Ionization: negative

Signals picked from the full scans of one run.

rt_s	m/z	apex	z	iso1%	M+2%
305	795.224	1.5e1	-	-	-
306	389.124	3.4e1	-	-	-
306	796.291	1.2e1	-	-	-
306	125.874	1.0e1	-	-	-
306	763.277	9.1e0	-	-	-
306	612.113	1.0e1	-	-	-
307	119.047	3.2e1	-	-	-
307	791.269	1.5e1	-	-	-
307	127.872	9.1e0	-	-	-
307	469.207	4.6e1	-	-	-
307	168.839	1.5e1	-	-	-
307	824.305	8.1e0	-	-	-
307	134.990	7.1e0	-	-	-
308	535.306	2.2e1	-	-	-
308	301.112	1.0e1	-	-	-
309	145.927	1.1e1	-	-	-
310	132.865	7.9e0	-	-	-
310	452.090	3.9e1	-	-	-
310	997.378	9.2e0	-	-	-
312	537.332	1.5e1	-	-	-
312	533.169	2.3e1	-	-	-
312	341.091	1.3e1	-	-	-
313	137.009	4.5e1	-	-	-
313	753.231	2.0e1	-	-	-
313	103.923	1.0e1	-	-	-
313	161.043	7.1e0	-	-	-
313	577.162	1.3e1	-	-	-
313	127.870	9.1e0	-	-	-
314	115.001	7.2e0	-	-	-
315	979.353	4.9e1	1	54	-
315	117.930	1.2e1	-	-	-
315	775.235	2.8e1	1	61	-
315	121.029	2.6e1	-	-	-
315	115.919	1.4e1	-	-	-
315	516.017	1.1e1	-	-	-
316	551.185	1.3e1	-	-	-
316	947.170	5.0e1	-	-	-
316	949.172	4.6e1	-	-	-
316	416.097	3.6e1	-	-	-
316	172.834	2.2e1	-	-	-
316	168.839	2.2e1	-	-	-
316	927.199	1.9e1	-	-	-
316	427.105	1.9e1	-	-	-
316	226.878	1.7e1	-	-	-
316	1033.234	6.1e0	-	-	-
317	533.017	4.9e1	-	-	-
317	515.004	3.8e1	-	-	-
317	172.831	2.4e1	-	-	-
317	170.837	2.4e1	-	-	-
317	677.945	2.1e1	-	-	-
317	925.199	6.0e1	-	-	-
317	501.160	5.2e1	-	-	-
317	481.090	4.8e1	-	-	-
317	557.015	3.5e1	-	-	-
317	152.895	2.1e1	-	-	-
317	537.324	1.5e1	-	-	-
317	186.866	1.3e1	-	-	-
317	125.870	7.1e0	-	-	-
318	518.006	3.6e1	-	-	-
318	414.085	3.1e1	-	-	-
318	789.274	8.2e0	-	-	-
318	577.009	4.5e1	-	-	-
318	753.228	1.9e1	-	-	-
319	575.000	8.1e0	-	-	-
319	145.927	7.8e0	-	-	-
320	677.127	4.3e1	-	-	-
320	223.060	4.2e1	-	-	-
320	535.142	1.3e1	-	-	-
320	136.872	6.1e0	-	-	-
321	759.238	2.8e1	-	-	-
321	797.306	2.6e1	-	-	-
321	869.319	1.9e1	-	-	-
321	874.224	1.2e1	-	-	-
322	822.320	5.0e1	-	-	-
323	757.233	3.4e1	1	54	-
323	704.252	1.3e1	-	-	-
324	179.107	2.6e1	-	-	-
324	502.158	1.5e1	-	-	-
325	764.103	1.4e1	-	-	-
325	100.926	1.1e1	-	-	-
325	164.054	8.1e0	-	-	-
325	484.067	1.5e1	-	-	-
326	613.151	3.2e1	-	-	-
326	573.162	3.2e1	-	-	-
326	621.218	2.9e1	-	-	-
326	738.102	2.4e1	-	-	-
326	172.835	1.8e1	-	-	-
326	501.157	3.2e1	-	-	-
326	594.173	3.2e1	-	-	-
326	732.081	2.1e1	-	-	-
326	349.091	1.8e1	-	-	-
326	708.081	1.6e1	-	-	-
326	639.145	1.1e1	-	-	-
327	215.027	4.5e1	-	-	-
327	693.091	3.3e1	1	46	-
327	172.829	2.6e1	-	-	-
327	700.103	1.4e1	-	-	-
327	623.159	6.1e0	-	-	-
328	606.167	8.9e0	-	-	-
328	677.127	3.4e1	1	55	-
328	146.938	1.4e1	-	-	-
328	133.017	1.1e1	-	-	-
329	822.330	6.1e0	-	-	-
330	125.873	1.3e1	-	-	-
330	136.874	7.9e0	-	-	-
331	180.856	7.4e0	-	-	-
331	102.949	2.7e1	-	-	-
331	611.156	8.1e0	-	-	-
332	535.309	2.2e1	-	-	-
332	168.838	2.0e1	-	-	-
332	115.919	1.3e1	-	-	-
332	827.262	6.8e0	-	-	-
332	837.341	1.3e1	-	-	-
332	519.297	6.9e0	-	-	-
333	838.322	7.4e0	-	-	-
333	758.228	1.6e1	-	-	-
334	137.007	4.3e1	-	-	-
334	160.841	9.1e0	-	-	-
334	537.335	8.1e0	-	-	-
335	867.298	8.1e0	-	-	-
335	678.116	1.3e1	-	-	-
335	853.322	8.1e0	-	-	-
336	125.875	2.4e1	-	-	-
336	490.075	2.0e1	-	-	-
337	172.832	2.3e1	-	-	-
337	183.019	1.5e1	-	-	-
337	478.077	1.4e1	-	-	-
338	821.310	1.0e1	-	-	-
338	144.881	7.1e0	-	-	-
338	593.165	1.9e1	-	-	-
338	103.922	1.1e1	-	-	-
339	822.329	8.9e0	-	-	-
339	137.010	3.9e1	-	-	-
339	134.989	1.2e1	-	-	-
340	523.347	1.6e1	-	-	-
340	757.208	1.4e1	-	-	-
340	181.125	1.2e1	-	-	-
340	677.123	1.9e1	-	-	-
340	133.014	9.3e0	-	-	-
341	902.315	6.1e0	-	-	-
341	835.342	4.1e1	-	-	-
341	168.835	1.2e1	-	-	-
341	127.877	1.1e1	-	-	-
341	471.122	6.1e0	-	-	-
342	575.134	2.0e1	-	-	-
342	576.149	9.1e0	-	-	-
343	779.313	1.1e1	-	-	-
343	546.095	6.1e0	-	-	-
344	811.317	6.5e0	-	-	-
345	691.095	5.3e1	-	-	-
345	462.090	3.1e1	-	-	-
345	734.094	1.2e1	-	-	-
345	657.113	1.2e1	-	-	-
345	223.061	4.9e1	-	-	-
345	663.254	3.7e1	-	-	-
345	603.283	3.5e1	-	-	-
345	112.984	1.0e1	-	-	-
346	663.271	3.2e1	-	-	-
346	521.337	2.4e1	-	-	-
346	554.100	2.2e1	1	55	-
346	478.101	6.4e0	-	-	-
347	763.303	2.4e1	-	-	-
347	664.257	1.4e1	-	-	-
348	839.286	1.7e1	-	-	-
348	178.974	1.3e1	-	-	-
348	795.293	8.6e0	-	-	-
348	176.842	6.4e0	-	-	-
349	101.935	6.2e0	-	-	-
350	174.834	9.6e0	-	-	-
350	627.176	6.1e0	-	-	-
351	100.932	1.0e1	-	-	-
351	180.857	1.0e1	-	-	-
351	134.983	7.1e0	-	-	-
351	759.258	6.1e0	-	-	-
353	218.873	1.2e1	-	-	-
353	117.928	1.6e1	-	-	-
353	179.108	1.2e1	-	-	-
353	199.846	6.1e0	-	-	-
355	592.164	2.0e1	-	-	-
355	162.984	1.0e1	-	-	-
356	137.008	3.6e1	-	-	-
356	521.329	3.8e1	-	-	-
357	115.919	1.9e1	-	-	-
358	573.264	2.1e1	-	-	-
358	533.022	1.1e1	-	-	-
358	573.027	4.5e1	-	-	-
358	474.089	3.1e1	-	-	-
358	579.020	1.8e1	-	-	-
359	991.179	6.4e1	1	44	58
359	558.061	4.9e1	-	-	-
359	926.175	3.5e1	-	-	-
359	572.041	2.8e1	-	-	-
359	186.860	1.9e1	-	-	-
359	179.880	1.7e1	-	-	-
359	692.954	1.7e1	-	-	-
359	720.925	1.3e1	-	-	-
359	1002.148	1.2e1	-	-	-
359	248.845	5.2e1	-	-	-
359	518.079	4.8e1	-	-	-
359	1015.145	4.7e1	-	-	-
